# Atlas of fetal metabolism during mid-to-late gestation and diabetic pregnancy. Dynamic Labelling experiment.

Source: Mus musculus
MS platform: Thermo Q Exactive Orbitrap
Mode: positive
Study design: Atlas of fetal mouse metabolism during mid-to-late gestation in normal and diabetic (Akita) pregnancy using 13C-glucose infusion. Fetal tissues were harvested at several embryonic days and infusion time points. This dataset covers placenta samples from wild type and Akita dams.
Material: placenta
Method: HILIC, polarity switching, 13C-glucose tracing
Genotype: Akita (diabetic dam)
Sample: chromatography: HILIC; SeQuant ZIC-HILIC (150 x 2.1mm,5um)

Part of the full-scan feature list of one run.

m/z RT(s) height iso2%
151.0473 411 2.0e4 -
112.1154 411 1.9e4 -
112.0393 411 1.8e4 -
152.0927 411 1.8e4 -
136.9398 411 1.6e4 -
142.0858 411 1.4e4 -
92.0619 414 7.5e4 -
370.0049 414 6.8e4 -
386.0435 414 5.8e4 -
276.0831 414 4.8e4 -
348.0110 414 4.7e4 -
219.1331 414 4.1e4 -
212.0836 414 4.0e4 -
174.0868 414 3.5e4 -
214.0983 414 3.5e4 -
272.0751 414 3.4e4 -
252.0538 414 2.9e4 -
250.1492 414 2.5e4 -
121.0282 414 2.3e4 -
213.0935 414 2.3e4 -
401.2126 414 2.0e4 -
190.1067 414 1.7e4 -
250.0635 414 1.6e4 -
114.0657 417 6.7e4 -
92.0167 417 5.7e4 -
190.0703 417 5.4e4 -
185.9383 417 3.0e4 -
215.0936 417 2.0e4 -
107.0703 417 2.0e4 -
222.0360 417 1.8e4 -
276.1951 420 3.2e4 -
98.9833 423 6.3e4 -
245.9531 423 5.3e4 -
283.1088 423 4.8e4 -
71.0726 423 4.2e4 -
361.0856 423 4.0e4 -
71.0717 423 2.7e4 -
400.0376 423 2.6e4 -
484.1136 423 2.3e4 -
522.0685 423 2.1e4 -
507.1516 426 7.9e4 -
214.9474 426 7.8e4 -
132.0916 426 7.7e4 -
515.2103 426 6.0e4 -
74.0155 426 3.7e4 -
203.0519 429 8.0e4 -
487.1961 429 7.3e4 -
72.0555 429 6.9e4 -
537.1921 429 6.1e4 -
207.9877 429 5.8e4 -
87.0789 429 5.8e4 -
296.0871 429 4.4e4 -
232.9195 429 3.1e4 -
128.0703 429 2.6e4 -
230.0831 432 6.4e4 -
290.0324 432 6.4e4 -
221.0178 432 5.5e4 -
130.1589 432 3.7e4 -
231.0928 435 8.2e4 -
497.1381 435 7.4e4 -
226.8667 435 4.5e4 -
97.0286 435 1.9e4 -
295.1013 438 4.0e4 -
173.0915 441 6.9e4 -
217.1289 441 6.4e4 -
189.1228 441 6.4e4 -
74.0241 441 6.4e4 -
228.0737 441 6.2e4 -
89.0429 441 5.3e4 -
330.1378 441 5.1e4 -
231.9375 441 4.9e4 -
247.9113 441 3.6e4 -
252.0625 441 3.0e4 -
137.0543 441 2.7e4 -
98.9842 441 2.6e4 -
242.0893 441 2.5e4 -
266.1222 441 2.1e4 -
90.0470 441 1.9e4 -
274.0675 441 1.6e4 -
114.1186 441 8.7e3 -
162.9553 444 7.1e4 -
291.9735 444 5.5e4 -
483.1089 444 5.3e4 -
160.9665 444 4.3e4 -
186.0864 444 2.7e4 -
181.9610 444 1.6e4 -
250.0619 444 1.5e4 -
345.1038 444 1.4e4 -
462.1796 444 1.1e4 -
256.2624 444 8.4e3 -
238.0441 447 6.5e4 -
86.0968 447 4.5e4 -
86.0603 447 4.5e4 -
395.1593 447 4.0e4 -
412.1111 447 3.8e4 -
384.1132 447 3.6e4 -
275.9997 447 3.5e4 -
138.9190 447 3.0e4 -
207.0579 447 2.5e4 -
212.1028 447 2.3e4 -
112.1160 447 2.3e4 -
425.0425 447 2.0e4 -
232.0396 447 1.9e4 -
200.9112 447 1.8e4 -
216.8672 447 1.5e4 -
195.0027 447 1.4e4 -
184.0913 447 1.4e4 -
146.0807 447 1.2e4 -
184.0483 447 1.1e4 -
280.2623 447 1.1e4 -
111.0746 447 9.3e3 -
283.2814 447 9.2e3 -
110.0965 447 6.4e3 -
112.9998 451 7.2e4 -
184.0620 451 5.8e4 -
243.9798 451 3.5e4 -
157.0797 451 3.0e4 -
313.0070 451 2.9e4 -
184.0862 451 2.8e4 -
297.0333 451 2.5e4 -
198.9220 451 2.4e4 -
299.9760 451 1.6e4 -
112.1079 451 1.6e4 -
147.0890 451 1.2e4 -
200.8931 451 1.2e4 -
112.8956 451 1.2e4 -
158.1647 451 9.5e3 -
230.2467 451 8.2e3 -
111.0441 451 6.8e3 -
185.0701 454 8.1e4 -
461.1365 454 5.1e4 -
367.1376 454 4.9e4 -
259.9840 454 4.5e4 -
244.0101 454 4.3e4 -
433.1149 454 4.2e4 -
106.0863 454 3.1e4 -
146.9814 454 2.5e4 -
100.0217 454 2.0e4 -
300.0051 454 1.8e4 -
284.0024 454 1.6e4 -
317.0546 454 1.4e4 -
425.1062 454 1.3e4 -
230.1856 454 1.2e4 -
282.8384 454 1.2e4 -
405.0929 454 1.1e4 -
224.0322 454 1.1e4 -
340.0182 454 8.9e3 -
150.0756 454 8.8e3 -
80.0498 454 7.0e3 -
157.0733 454 5.8e3 -
374.0941 457 4.3e4 -
184.0593 457 3.8e4 -
178.0080 457 3.3e4 -
331.0431 457 3.1e4 -
215.9639 457 2.7e4 -
335.0620 457 1.9e4 -
338.1805 457 1.6e4 -
417.1408 457 1.5e4 -
315.0660 457 1.4e4 -
184.9370 457 1.2e4 -
271.9297 457 1.1e4 -
393.0206 457 9.8e3 -
264.0465 457 8.1e3 -
167.1539 457 7.5e3 -
124.0584 457 5.6e3 -
101.0598 460 6.1e4 -
176.0548 460 5.7e4 -
276.0468 460 2.8e4 -
228.0361 460 2.4e4 -
355.0097 460 2.0e4 -
205.0812 460 1.8e4 -
161.1280 460 1.4e4 -
198.0363 460 1.2e4 -
357.0066 460 1.2e4 -
264.1174 460 1.2e4 -
482.1949 460 9.3e3 -
112.0757 460 8.3e3 -
131.0812 460 8.3e3 -
322.8305 460 6.5e3 -
276.1177 463 8.1e4 -
173.0204 463 3.6e4 -
112.1144 463 3.5e4 -
238.0910 463 3.1e4 -
358.1204 463 1.9e4 -
260.0727 463 1.4e4 -
164.0911 463 1.3e4 -
310.1117 463 1.3e4 -
241.0303 463 1.2e4 -
268.0283 463 6.4e3 -
116.0705 467 6.1e4 -
115.0865 467 4.0e4 -
190.0250 467 3.2e4 -
582.0581 467 2.5e4 -
114.0549 467 2.5e4 -
350.0138 467 1.8e4 -
133.0968 467 1.8e4 -
266.8645 467 1.5e4 -
361.1811 467 1.5e4 -
162.0859 467 1.4e4 -
250.8908 467 1.4e4 -
272.1704 467 1.3e4 -
120.1017 467 1.2e4 -
146.9251 467 1.2e4 -
184.9193 467 1.1e4 -
130.0972 467 1.1e4 -
236.0401 467 1.1e4 -
255.0634 467 1.0e4 -
141.0653 467 9.8e3 -
187.0705 467 6.1e3 -
264.0385 470 4.7e4 -
527.0681 470 4.6e4 -
175.1072 470 4.1e4 -
378.0697 470 4.1e4 -
203.1130 470 4.0e4 -
205.9990 470 3.9e4 -
533.0761 470 3.5e4 -
245.0601 470 3.5e4 -
549.0500 470 3.4e4 -
282.1171 470 3.0e4 -
191.0656 470 2.4e4 -
360.0588 470 2.4e4 -
116.1433 470 2.1e4 -
270.0994 470 1.8e4 -
308.0626 470 1.8e4 -
135.0219 470 1.7e4 -
445.1627 470 1.6e4 -
431.0706 470 1.4e4 -
145.0603 470 1.2e4 -
122.0962 470 9.4e3 -
314.0734 470 6.9e3 -
278.1236 473 6.5e4 -
213.0150 473 5.5e4 -
118.0660 473 3.8e4 -
362.9973 473 3.6e4 -
384.9792 473 1.9e4 -
320.0726 473 1.4e4 -
306.0471 473 1.2e4 -
140.0103 473 1.2e4 -
304.0990 473 1.1e4 -
227.0650 473 1.1e4 -
249.0623 473 5.1e3 -
119.0580 477 7.3e4 -
100.0507 477 3.1e4 -
369.0054 477 2.9e4 -
189.0974 477 2.4e4 -
284.0517 477 2.4e4 -
134.0808 477 2.2e4 -
216.0136 477 1.8e4 -
98.0602 477 1.4e4 -
269.0755 477 1.2e4 -
234.9168 477 9.7e3 -
113.0345 477 9.7e3 -
317.0622 477 8.3e3 -
568.1820 480 6.3e4 -
652.0495 480 6.2e4 -
405.0075 480 6.0e4 -
209.0680 480 6.0e4 -
229.0870 480 5.7e4 -
246.1551 480 5.7e4 -
584.1560 480 5.0e4 -
646.0418 480 4.2e4 -
450.1561 480 3.4e4 -
668.0238 480 2.5e4 -
546.2002 480 1.3e4 -
422.0339 480 1.3e4 -
263.0727 480 1.2e4 -
495.1217 480 1.2e4 -
246.0786 480 1.2e4 -
625.1121 480 9.7e3 -
428.1743 480 9.6e3 -
572.0646 480 7.8e3 -
212.0324 480 6.0e3 -
144.0651 484 6.1e4 -
168.0650 484 4.0e4 -
235.0914 484 3.5e4 -
239.0306 484 3.2e4 -
217.0809 484 3.0e4 -
193.0940 484 2.9e4 -
126.0547 484 2.2e4 -
576.1904 484 2.1e4 -
123.0438 484 1.9e4 -
426.9892 484 1.7e4 -
637.1334 484 1.6e4 -
614.1060 484 1.3e4 -
393.1178 484 1.2e4 -
210.1065 484 1.1e4 -
96.0445 484 7.1e3 -
331.0525 484 6.5e3 -
211.0664 484 5.0e3 -
325.1115 487 4.2e4 -
207.9715 487 4.0e4 -
248.1594 487 3.9e4 -
284.1705 487 3.7e4 -
771.0866 487 2.8e4 -
293.0831 487 2.5e4 -
223.9452 487 2.4e4 -
163.0598 487 2.1e4 -
309.0568 487 1.3e4 -
371.1240 487 1.1e4 -
387.0976 487 1.1e4 -
273.0471 487 9.2e3 -
140.9111 487 7.6e3 -
108.0808 487 5.6e3 -
749.1046 490 4.9e4 -
201.9637 490 3.9e4 -
172.0711 490 3.6e4 -
182.0572 490 3.5e4 -
276.1654 490 3.3e4 -
348.9898 490 3.1e4 -
124.9373 490 2.8e4 -
164.0734 490 2.7e4 -
145.0491 490 2.3e4 -
890.1226 490 1.7e4 -
133.0492 490 1.5e4 -
546.0261 490 1.4e4 -
115.0389 490 1.2e4 -
241.9848 490 1.1e4 -
167.9792 490 9.9e3 -
181.9798 490 9.7e3 -
342.1378 490 9.5e3 -
471.9987 490 5.2e3 -
212.0862 493 6.9e4 -
450.0166 493 6.1e4 -
130.1588 493 4.6e4 -
205.0344 493 3.9e4 -
468.0264 493 3.2e4 -
161.9922 493 3.0e4 -
142.0200 493 2.1e4 -
142.0314 493 1.9e4 -
212.1080 493 1.8e4 -
231.0257 493 1.7e4 -
272.0868 493 1.6e4 -
319.1599 493 1.6e4 -
375.0945 493 1.5e4 -
609.0457 493 1.4e4 -
264.0888 493 1.4e4 -
304.1600 493 1.3e4 -
212.0779 493 1.2e4 -
342.9819 493 1.2e4 -
158.0807 493 1.0e4 -
484.1405 493 1.0e4 -
321.0000 493 9.9e3 -
488.0006 493 9.8e3 -
976.0538 493 8.1e3 -
72.0812 493 7.3e3 -
124.0391 493 7.1e3 -
423.1811 493 6.8e3 -
245.1485 493 5.5e3 -
327.0078 497 7.7e4 -
569.0533 497 7.2e4 -
320.2167 497 5.2e4 -
424.0627 497 5.2e4 -
446.0446 497 5.2e4 -
212.1040 497 5.0e4 -
223.0737 497 4.4e4 -
220.0028 497 3.6e4 -
144.9817 497 3.5e4 -
262.1022 497 3.4e4 -
148.0712 497 3.3e4 -
212.0807 497 2.5e4 -
587.0632 497 2.1e4 -
221.0762 497 2.1e4 -
262.1382 497 2.1e4 -
245.0733 497 2.0e4 -
591.0354 497 1.8e4 -
343.0106 497 1.7e4 -
810.5957 497 1.7e4 -
290.1448 497 1.7e4 -
184.0821 497 1.7e4 -
326.2368 497 1.6e4 -
799.3166 497 1.6e4 -
732.4568 497 1.5e4 -
799.2269 497 1.4e4 -
878.5478 497 1.4e4 -
878.6493 497 1.3e4 -
420.1611 497 1.3e4 -
143.0231 497 1.1e4 -
349.0721 497 9.4e3 -
743.0443 497 8.1e3 -
976.1644 497 7.8e3 -
799.4102 497 6.9e3 -
215.1019 497 6.7e3 -
148.0793 497 5.3e3 -
127.0863 497 4.9e3 -
335.0722 500 8.1e4 -
308.0896 500 3.6e4 -
268.1018 500 3.5e4 -
639.1214 500 3.2e4 -
253.0074 500 3.1e4 -
798.8621 500 2.7e4 -
798.9538 500 2.2e4 -
230.1857 500 2.1e4 -
732.3740 500 1.9e4 -
799.1345 500 1.8e4 -
559.1555 500 1.6e4 -
275.1701 500 1.4e4 -
732.2072 500 1.3e4 -
424.9842 500 1.0e4 -
878.4480 500 9.4e3 -
743.2131 500 9.3e3 -
